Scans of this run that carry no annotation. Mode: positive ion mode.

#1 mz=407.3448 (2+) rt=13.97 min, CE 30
57.0706; 15
69.0704; 7
71.0860; 12
83.0860; 6
85.1015; 7
86.0969; 8
92.6756; 7
95.0859; 7
97.1016; 3
109.1011; 2
124.9997; 5
184.0732; 100
185.0766; 3
264.2680; 31
265.2710; 5
360.3235; 8
361.3256; 2

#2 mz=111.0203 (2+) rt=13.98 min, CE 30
55.0550; 25
68.0501; 4
69.0705; 100
83.0861; 5
87.0043; 7
88.0045; 21
88.5035; 22
89.0023; 4
97.0098; 42
97.5082; 6
98.0075; 9
99.5125; 7
100.0114; 5
106.0149; 7
108.5177; 3
115.9641; 7
116.9719; 5
133.9745; 6

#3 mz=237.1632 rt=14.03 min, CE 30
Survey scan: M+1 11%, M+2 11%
62.2478; 19
69.6227; 21
76.7762; 20
79.9639; 19
92.6738; 100
98.7131; 24
125.5881; 20
159.9623; 28
170.3267; 24
172.5867; 26
182.1087; 28

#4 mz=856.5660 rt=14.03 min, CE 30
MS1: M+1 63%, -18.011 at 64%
66.1224; 73
66.4709; 86
82.3614; 84
83.7333; 83
110.8040; 87
373.5803; 100
444.9361; 98
446.9818; 95

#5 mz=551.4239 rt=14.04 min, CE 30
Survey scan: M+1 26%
95.9198; 92
177.1443; 83
189.9533; 85
282.2397; 86
417.4830; 84
525.5490; 100

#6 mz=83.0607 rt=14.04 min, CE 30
55.6056; 73
67.4786; 100
69.5795; 93
73.0560; 84

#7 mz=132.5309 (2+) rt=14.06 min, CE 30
60.1124; 80
63.2873; 85
71.5118; 88
81.5862; 96
87.6650; 95
96.7965; 77
98.7996; 81
101.0756; 100
173.8345; 91
202.2453; 89
248.8997; 92

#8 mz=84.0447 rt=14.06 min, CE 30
51.4182; 78
60.1368; 73
66.6615; 83
68.5514; 76
72.5871; 100

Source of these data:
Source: Mus musculus
Instrument: Thermo Q Exactive Orbitrap
Sample: time: day 21 after surgery; treatment: unilateral ischemia-reperfusion (UIR); method: positive mode; strain: C57BL/6; material: kidney
Study: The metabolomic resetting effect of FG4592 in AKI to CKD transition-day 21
